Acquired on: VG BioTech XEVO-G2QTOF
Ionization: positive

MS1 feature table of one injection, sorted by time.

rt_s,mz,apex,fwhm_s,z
172,736.137,3.0e2,3,-
172,1089.747,2.3e2,3,1
172,724.208,2.3e2,11,-
172,748.169,2.2e2,5,1
172,734.649,1.7e2,6,2
172,739.168,1.6e2,3,-
172,712.182,1.5e2,6,-
172,745.116,1.4e2,5,-
172,403.573,1.2e2,4,-
173,1415.370,3.2e2,5,1
173,659.156,2.5e2,5,-
173,721.168,2.3e2,9,-
173,128.953,1.9e2,7,-
173,394.588,1.3e2,17,-
173,725.202,1.3e2,9,-
173,726.211,3.3e2,6,-
173,190.085,3.2e2,6,-
173,142.087,2.9e2,4,-
173,531.110,2.3e2,7,-
173,535.143,1.9e2,4,-
173,513.101,1.7e2,4,-
173,153.091,1.5e2,9,-
173,130.048,1.2e2,6,-
174,487.119,4.3e2,6,-
174,177.053,3.8e2,6,-
174,141.959,3.0e2,8,-
174,382.058,2.8e2,7,-
174,724.186,2.0e2,7,-
174,386.595,1.7e2,9,-
174,111.018,1.6e2,8,-
174,1088.748,1.3e2,5,-
174,804.152,1.2e2,6,-
176,693.191,3.7e2,9,1
176,723.161,3.2e2,8,-
176,172.075,1.8e2,8,-
176,182.982,1.5e2,6,-
176,775.203,1.9e2,4,-
177,223.128,1.5e2,10,-
177,308.091,1.4e2,6,-
177,234.135,1.4e2,3,-
178,356.103,3.7e2,3,-
178,181.044,2.4e2,6,-
178,169.086,1.8e2,6,-
178,111.045,1.7e2,4,-
178,127.074,1.6e2,12,-
178,129.053,1.5e2,8,-
178,369.077,1.4e2,3,-
178,400.160,1.3e2,2,-
179,327.108,3.3e2,4,-
179,388.165,1.8e2,3,-
179,139.039,1.8e2,11,-
179,157.052,1.8e2,3,-
179,388.152,1.8e2,4,-
179,137.062,1.7e2,4,-
179,391.037,1.5e2,3,-
179,151.037,1.2e2,5,-
179,706.153,1.2e2,2,-
179,186.955,2.3e2,6,-
179,291.082,2.1e2,2,-
179,171.994,2.1e2,2,-
179,341.136,2.0e2,3,-
179,135.044,1.9e2,4,-
179,143.038,1.8e2,7,-
179,487.115,1.2e2,4,-
179,175.061,1.2e2,3,-
180,595.157,3.4e2,2,-
180,708.189,3.2e2,2,-
180,113.962,1.7e2,7,-
180,130.010,1.6e2,6,-
180,595.170,3.6e2,2,-
180,613.186,3.4e2,3,1
180,130.050,1.5e2,4,-
180,102.012,1.3e2,2,-
180,130.964,2.4e2,4,-
180,157.047,1.6e2,6,-
180,150.071,1.6e2,3,-
181,169.977,3.9e2,3,-
181,111.020,3.4e2,12,-
181,594.250,3.0e2,2,1
181,613.163,2.4e2,2,-
181,209.041,2.2e2,3,-
181,130.006,2.1e2,3,-
181,387.206,1.7e2,8,-
181,129.093,1.3e2,2,-
181,535.134,1.2e2,2,-
181,711.200,3.1e2,10,-
181,128.949,2.3e2,5,-
181,370.092,1.2e2,7,-
181,517.136,4.1e2,4,-
181,365.135,3.0e2,2,-
181,89.507,1.6e2,7,-
181,150.075,1.2e2,2,-
182,517.127,4.0e2,7,-
182,594.261,2.4e2,2,-
182,721.157,1.3e2,5,-
182,130.157,3.5e2,2,-
182,387.152,2.0e2,4,-
182,509.209,1.3e2,6,-
182,130.162,2.2e2,3,-
182,184.985,1.8e2,3,-
182,708.170,1.4e2,7,-
182,705.180,1.4e2,6,-
182,693.181,1.3e2,4,-
183,111.018,3.0e2,6,-
183,443.224,2.6e2,4,-
185,145.063,2.0e2,4,-
185,747.147,2.0e2,6,-
185,191.139,1.7e2,4,-
185,131.050,1.5e2,5,-
185,726.229,1.5e2,11,-
186,731.182,3.5e2,5,-
186,735.150,3.0e2,5,-
186,382.060,2.7e2,8,-
186,270.006,2.4e2,8,-
186,601.090,2.4e2,10,-
186,1061.269,1.9e2,6,-
186,377.078,1.7e2,4,-
186,762.095,1.7e2,8,-
186,764.128,1.4e2,6,-
186,309.102,1.3e2,6,-
187,737.156,3.1e2,6,-
187,762.119,2.4e2,5,-
187,148.061,1.9e2,11,-
187,454.012,1.9e2,5,-
187,327.202,1.5e2,4,-
188,551.125,3.7e2,7,2
188,747.163,3.6e2,4,-
188,130.047,1.7e2,10,-
188,251.136,1.8e2,4,-
188,733.155,1.7e2,7,-
189,371.106,3.7e2,5,-
189,365.058,3.3e2,5,-
190,454.028,2.0e2,5,-
190,710.218,1.9e2,4,-
190,153.086,1.6e2,8,-
190,202.947,1.3e2,5,-
190,157.048,1.3e2,5,-
190,693.203,3.7e2,11,-
190,517.141,2.5e2,4,-
190,209.154,2.0e2,5,-
190,337.095,1.9e2,4,-
191,536.151,1.8e2,4,-
191,145.047,1.3e2,4,-
192,354.088,3.1e2,2,-
192,325.064,2.2e2,3,-
192,325.078,2.1e2,6,-
192,708.183,2.0e2,4,-
192,154.990,1.6e2,15,-
192,182.962,1.2e2,5,-
193,127.074,2.9e2,3,-
193,641.186,2.9e2,2,1
193,484.207,2.8e2,3,-
193,182.987,2.7e2,6,-
193,594.262,2.4e2,6,-
193,165.090,1.4e2,3,-
193,186.960,1.5e2,4,-
193,641.171,3.4e2,2,-
193,169.978,2.7e2,8,-
193,440.144,2.6e2,3,-
194,182.983,2.1e2,5,-
194,127.076,2.5e2,2,-
194,181.050,2.3e2,1,-
194,141.958,1.9e2,5,-
194,188.958,1.6e2,4,-
194,167.105,1.5e2,7,-
194,251.140,1.4e2,6,-
195,128.950,3.0e2,5,-
195,210.150,2.4e2,3,-
195,354.094,1.7e2,4,-
195,229.152,1.3e2,3,-
195,387.195,3.8e2,2,-
195,186.957,3.1e2,11,-
195,113.962,1.2e2,2,-
196,200.127,1.4e2,5,-
196,225.110,1.3e2,5,-
196,200.123,2.1e2,3,-
196,112.018,2.1e2,8,-
197,147.114,1.4e2,2,-
197,129.019,1.2e2,7,-
197,517.128,3.3e2,4,-
197,448.224,2.6e2,3,-
197,169.084,1.9e2,4,-
197,375.137,1.2e2,3,-
197,177.056,1.8e2,3,-
197,405.170,1.7e2,2,-
197,129.089,1.3e2,4,-
197,353.091,1.2e2,2,-
198,478.654,3.8e2,2,-
198,183.103,1.6e2,3,-
198,148.058,1.4e2,3,-
198,478.154,3.9e2,5,-
198,380.222,1.3e2,2,-
198,111.020,3.6e2,12,-
198,206.079,2.6e2,2,-
198,710.193,2.2e2,5,-
198,140.069,2.1e2,2,-
198,143.040,2.1e2,4,-
198,147.044,2.0e2,2,-
198,479.136,1.6e2,1,-
198,184.984,1.6e2,4,-
198,149.929,1.4e2,6,-
199,175.090,1.9e2,4,-
200,158.000,4.1e2,5,-
200,871.237,3.0e2,4,-
200,517.135,2.0e2,6,-
200,202.951,1.9e2,8,-
200,127.074,1.9e2,5,-
200,130.050,1.8e2,6,-
200,186.954,1.7e2,5,-
200,154.991,1.6e2,10,-
200,145.048,1.6e2,6,-
200,199.989,1.6e2,8,-
200,161.061,1.5e2,5,-
201,89.506,2.0e2,3,-
201,141.961,1.9e2,4,-
201,515.117,1.5e2,10,-
202,548.171,2.0e2,4,-
202,469.147,1.9e2,4,-
202,197.120,1.6e2,4,-
202,153.126,1.5e2,9,-
202,143.110,1.4e2,4,-
202,212.160,2.2e2,5,-
202,578.267,1.8e2,6,-
202,102.016,1.2e2,5,-
203,191.142,3.8e2,5,-
203,707.190,3.5e2,4,-
203,173.133,3.1e2,5,-
203,227.163,3.0e2,4,-
203,175.059,2.6e2,4,-
203,377.150,1.6e2,4,-
204,110.020,4.2e2,3,-
204,559.613,4.2e2,4,-
204,157.049,3.6e2,5,-
204,395.060,3.5e2,5,-
204,647.207,2.8e2,3,-
204,470.650,2.7e2,4,-
204,1116.189,1.8e2,3,-
204,761.084,1.8e2,4,-
204,210.152,1.7e2,6,-
204,760.095,4.4e2,5,-
204,372.129,3.7e2,3,-
204,139.038,3.4e2,4,-
204,129.053,2.9e2,4,-
204,747.153,2.5e2,4,-
204,151.112,2.0e2,10,-
204,408.013,1.8e2,5,-
204,167.144,1.8e2,4,-
204,147.064,1.8e2,4,-
204,425.069,1.5e2,6,-
204,375.075,1.4e2,3,-
204,434.272,1.2e2,4,-
205,528.279,2.5e2,3,-
205,392.052,2.2e2,4,-
205,371.106,2.1e2,4,-
205,730.181,1.9e2,4,-
205,705.173,1.3e2,7,-
206,147.047,1.6e2,5,-
207,387.211,2.8e2,6,-
207,147.927,2.4e2,7,-
207,391.033,2.4e2,3,-
207,113.059,2.2e2,8,-
207,534.183,1.3e2,6,-
208,165.125,2.9e2,4,-
208,130.963,2.4e2,4,-
208,123.079,2.2e2,4,-
208,369.195,2.0e2,5,-
208,147.114,1.7e2,8,-
208,325.065,1.5e2,4,-
208,517.123,1.3e2,8,-
208,119.086,1.3e2,5,-
210,173.137,1.4e2,7,-
210,191.138,1.9e2,13,-
212,182.983,2.2e2,8,-
212,183.102,2.2e2,6,-
212,86.094,1.7e2,2,-
212,199.984,1.5e2,4,-
213,112.016,2.2e2,8,-
213,409.118,1.5e2,2,-
213,154.988,1.4e2,6,-
213,175.147,4.3e2,2,-
213,339.098,3.7e2,2,-
213,173.131,3.0e2,4,-
213,128.953,2.6e2,13,-
213,186.954,2.2e2,8,-
214,425.166,2.4e2,3,-
214,571.180,1.9e2,9,-
214,191.146,1.8e2,9,-
214,293.104,1.7e2,3,-
214,427.167,1.5e2,5,-
214,375.154,1.2e2,3,-
214,167.105,2.0e2,9,-
214,293.110,1.7e2,4,-
214,211.135,1.6e2,3,-
214,181.048,1.4e2,4,-
214,89.505,1.4e2,6,-
215,563.186,3.0e2,7,-
215,421.145,2.4e2,2,-
215,130.007,2.0e2,2,-
215,627.160,3.4e2,3,-
215,169.977,2.6e2,9,-
215,183.097,2.0e2,2,-
215,339.115,1.6e2,2,-
215,227.122,1.4e2,3,-
215,165.124,1.3e2,3,-
215,803.210,2.5e2,2,-
215,400.215,1.9e2,3,-
216,345.121,2.1e2,5,-
216,207.064,2.0e2,4,-
216,129.018,1.6e2,5,-
216,205.084,3.9e2,3,-
216,319.113,2.1e2,4,-
216,182.986,1.8e2,4,-
216,141.960,1.6e2,4,-
216,147.118,1.6e2,3,-
216,781.239,1.5e2,4,-
216,760.300,1.6e2,4,-
216,213.111,1.6e2,4,-
217,401.170,3.2e2,3,-
217,409.123,2.5e2,3,-
219,666.220,1.6e2,6,-
219,143.039,1.4e2,10,-
219,111.022,3.2e2,3,-
219,225.146,2.1e2,1,-
219,355.102,3.9e2,7,-
219,128.948,3.2e2,3,-
219,834.290,1.5e2,3,-
219,183.139,1.5e2,3,-
219,130.009,1.5e2,6,-
220,563.194,3.1e2,1,-
220,373.075,3.0e2,3,-
220,393.069,1.9e2,3,-
220,449.104,3.2e2,2,-
220,534.195,2.6e2,2,-
220,455.141,1.3e2,2,-
220,494.592,1.3e2,2,-
220,375.073,1.2e2,3,-
220,139.035,1.2e2,3,-
220,210.149,3.6e2,3,-
220,636.241,3.4e2,2,-
220,534.673,1.4e2,2,-
221,373.066,3.0e2,4,-
221,184.987,1.8e2,6,-
221,165.130,1.3e2,1,-
221,374.077,1.2e2,2,-
221,407.071,1.2e2,3,-
221,534.683,1.6e2,3,-
221,666.244,1.3e2,2,-
221,111.022,2.8e2,2,-
221,186.958,2.5e2,2,-
221,434.203,2.5e2,3,-
221,183.103,2.0e2,2,-
222,455.130,2.5e2,6,-
222,935.235,2.1e2,2,-
222,625.170,4.0e2,2,-
222,563.177,2.6e2,2,-
222,225.148,1.8e2,4,-
222,209.152,1.4e2,4,-
222,225.151,2.0e2,2,-
222,369.122,2.9e2,3,-
222,189.126,2.5e2,4,-
222,625.151,2.4e2,4,-
222,112.020,1.2e2,2,-
223,169.125,2.3e2,4,-
223,130.006,2.3e2,4,-
223,549.175,1.7e2,7,-
223,199.137,1.3e2,7,-
223,154.991,1.6e2,4,-
223,432.264,1.5e2,2,-
223,319.047,1.4e2,3,-
224,459.209,2.3e2,3,1
224,110.016,2.0e2,3,-
224,519.198,1.8e2,4,-
224,510.641,1.3e2,3,-
224,186.956,2.2e2,7,-
224,139.036,1.8e2,2,-
224,202.956,1.2e2,4,-
225,563.189,1.6e2,7,-
225,182.983,1.5e2,5,-
225,630.206,1.4e2,1,-
225,527.110,1.4e2,2,-
225,920.259,1.3e2,3,-
225,934.283,2.6e2,3,-
225,375.064,2.0e2,1,-
225,629.145,1.8e2,2,-
225,155.106,1.5e2,6,-
225,191.146,1.7e2,5,-
225,465.093,1.6e2,5,-
226,919.248,4.2e2,4,-
226,169.978,2.3e2,9,-
226,433.134,2.0e2,5,-
226,325.074,1.9e2,5,-
226,419.170,1.2e2,5,-
228,137.095,4.1e2,4,-
228,164.044,1.6e2,4,-
228,199.986,1.4e2,7,-
228,130.009,2.5e2,6,-
228,412.206,1.4e2,6,-
228,235.177,1.2e2,5,-
229,153.127,1.4e2,5,-
229,340.111,1.9e2,3,-
